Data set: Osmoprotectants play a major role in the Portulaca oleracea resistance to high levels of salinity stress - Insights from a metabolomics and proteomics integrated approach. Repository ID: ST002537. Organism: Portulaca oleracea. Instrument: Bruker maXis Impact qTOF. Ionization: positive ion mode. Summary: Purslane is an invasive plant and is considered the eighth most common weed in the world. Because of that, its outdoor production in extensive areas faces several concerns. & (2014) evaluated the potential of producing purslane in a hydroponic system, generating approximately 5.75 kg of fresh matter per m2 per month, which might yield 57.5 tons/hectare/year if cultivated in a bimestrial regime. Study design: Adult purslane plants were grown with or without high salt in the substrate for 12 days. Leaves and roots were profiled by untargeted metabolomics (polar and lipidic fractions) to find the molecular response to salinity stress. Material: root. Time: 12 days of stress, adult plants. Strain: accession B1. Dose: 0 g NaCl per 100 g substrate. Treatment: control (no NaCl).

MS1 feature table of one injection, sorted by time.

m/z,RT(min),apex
461.4,7.51,1.0e3
359.3,7.51,8.9e2
661.8,7.51,8.5e2
836.3,7.52,1.0e3
301.1,7.53,1.5e3
523.9,7.53,1.3e3
839.1,7.53,1.0e3
855.6,7.53,9.8e2
809.6,7.53,8.9e2
327.2,7.53,2.0e3
486.3,7.53,1.2e3
433.3,7.53,9.5e2
362.9,7.55,1.3e3
762.6,7.58,1.6e3
360.3,7.58,1.0e3
780.6,7.58,9.1e2
1013.2,7.58,8.7e2
700.5,7.59,1.0e3
690.6,7.59,1.0e3
1071.3,7.59,8.2e2
668.7,7.60,1.2e3
468.4,7.60,9.8e2
430.9,7.60,8.6e2
816.6,7.60,8.4e2
362.9,7.62,1.4e3
669.7,7.62,9.9e2
832.2,7.62,9.3e2
722.5,7.62,9.3e2
511.5,7.63,1.2e3
654.3,7.63,8.8e2
301.1,7.63,1.3e3
762.6,7.64,1.8e3
664.5,7.64,9.0e2
797.6,7.65,9.3e2
293.2,7.66,1.6e3
327.2,7.66,1.6e3
758.2,7.66,1.2e3
699.5,7.66,1.0e3
797.9,7.66,9.9e2
431.2,7.67,9.4e2
867.6,7.67,8.3e2
763.6,7.68,1.1e3
297.2,7.68,1.1e3
954.7,7.68,8.9e2
955.7,7.69,9.4e2
550.7,7.69,8.4e2
810.1,7.70,8.7e2
913.7,7.70,8.3e2
362.9,7.71,1.2e3
438.4,7.72,9.4e2
781.1,7.72,8.5e2
307.2,7.73,2.3e3
339.3,7.73,1.2e3
664.5,7.73,8.6e2
571.4,7.74,9.0e2
430.9,7.74,8.3e2
647.5,7.75,1.3e3
897.1,7.75,8.9e2
323.1,7.76,2.5e3
1042.2,7.76,8.8e2
836.3,7.78,1.1e3
778.2,7.78,1.1e3
868.1,7.78,8.4e2
378.9,7.79,1.1e3
751.5,7.79,1.1e3
339.3,7.79,1.0e3
323.1,7.81,2.4e3
777.9,7.81,9.2e2
699.5,7.81,8.6e2
367.1,7.82,9.0e2
926.2,7.83,8.6e2
762.6,7.83,1.3e3
301.1,7.84,1.3e3
758.2,7.84,8.9e2
832.2,7.84,8.8e2
362.9,7.85,1.4e3
874.6,7.85,8.5e2
315.2,7.86,9.7e2
431.2,7.88,1.0e3
899.7,7.88,1.0e3
471.8,7.89,1.8e3
301.1,7.89,1.7e3
758.9,7.89,1.1e3
817.3,7.89,8.4e2
327.2,7.90,1.9e3
297.9,7.90,1.3e3
430.9,7.92,8.3e2
293.2,7.93,1.5e3
762.6,7.93,1.4e3
984.2,7.93,1.0e3
360.3,7.93,9.8e2
327.2,7.93,1.5e3
758.6,7.93,8.7e2
875.0,7.94,1.1e3
461.4,7.94,1.0e3
855.6,7.94,9.0e2
875.3,7.97,8.4e2
751.5,7.97,8.2e2
327.2,7.98,1.5e3
378.9,7.98,8.9e2
362.9,8.01,1.3e3
331.9,8.01,1.1e3
739.2,8.01,8.5e2
301.1,8.03,1.7e3
778.2,8.03,9.9e2
371.3,8.03,2.4e3
379.0,8.03,2.3e3
299.9,8.03,1.4e3
495.8,8.03,1.1e3
453.8,8.03,1.1e3
471.8,8.04,2.0e3
297.9,8.04,1.7e3
810.1,8.04,1.2e3
430.9,8.04,9.2e2
430.9,8.04,9.1e2
513.8,8.04,8.2e2
307.2,8.05,2.3e3
1522.0,8.05,9.2e2
739.5,8.07,1.1e3
720.2,8.07,1.0e3
797.6,8.07,9.4e2
509.8,8.07,9.4e2
896.6,8.07,8.6e2
664.5,8.07,8.6e2
353.3,8.08,9.9e2
430.9,8.08,9.3e2
301.1,8.08,1.6e3
700.8,8.08,1.0e3
526.4,8.08,8.6e2
719.9,8.10,9.8e2
468.4,8.10,8.8e2
839.1,8.10,8.3e2
362.9,8.11,1.8e3
327.2,8.11,1.8e3
388.2,8.11,9.6e2
778.6,8.11,8.9e2
339.3,8.12,1.1e3
377.3,8.14,9.3e2
482.4,8.15,1.2e3
836.3,8.16,1.0e3
297.2,8.16,8.4e2
315.2,8.17,1.0e3
984.2,8.17,8.4e2
954.7,8.18,9.6e2
301.1,8.18,1.7e3
681.5,8.18,1.1e3
809.6,8.18,9.2e2
285.0,8.19,1.8e3
438.4,8.19,1.1e3
751.5,8.19,1.0e3
991.0,8.19,8.8e2
971.7,8.19,8.4e2
293.2,8.20,1.4e3
482.4,8.20,1.2e3
762.6,8.21,1.5e3
530.5,8.21,1.3e3
307.2,8.22,2.4e3
313.1,8.22,1.2e3
839.1,8.22,1.1e3
836.3,8.22,1.0e3
611.4,8.23,1.4e3
363.3,8.23,9.7e2
875.0,8.24,1.0e3
777.9,8.24,9.3e2
700.8,8.24,9.1e2
582.5,8.26,9.6e2
377.3,8.26,8.7e2
581.5,8.27,1.5e3
609.4,8.27,1.1e3
897.1,8.27,9.6e2
763.6,8.27,9.0e2
1013.2,8.27,8.3e2
596.5,8.28,1.7e3
301.1,8.28,1.6e3
701.2,8.28,9.4e2
406.3,8.28,9.4e2
560.5,8.29,1.6e3
597.4,8.29,1.1e3
1012.7,8.29,9.7e2
471.8,8.31,2.5e3
1522.0,8.31,1.1e3
431.2,8.31,9.8e2
747.8,8.31,9.4e2
809.6,8.31,8.6e2
360.3,8.31,8.5e2
379.0,8.32,1.9e3
362.9,8.32,1.3e3
567.4,8.32,1.3e3
377.3,8.32,9.8e2
509.8,8.32,8.6e2
896.6,8.33,1.3e3
734.7,8.33,1.0e3
430.9,8.33,8.6e2
855.6,8.33,8.6e2
551.4,8.33,1.6e3
388.2,8.33,1.1e3
926.2,8.33,1.0e3
471.9,8.35,1.4e3
327.2,8.35,1.4e3
297.9,8.35,1.3e3
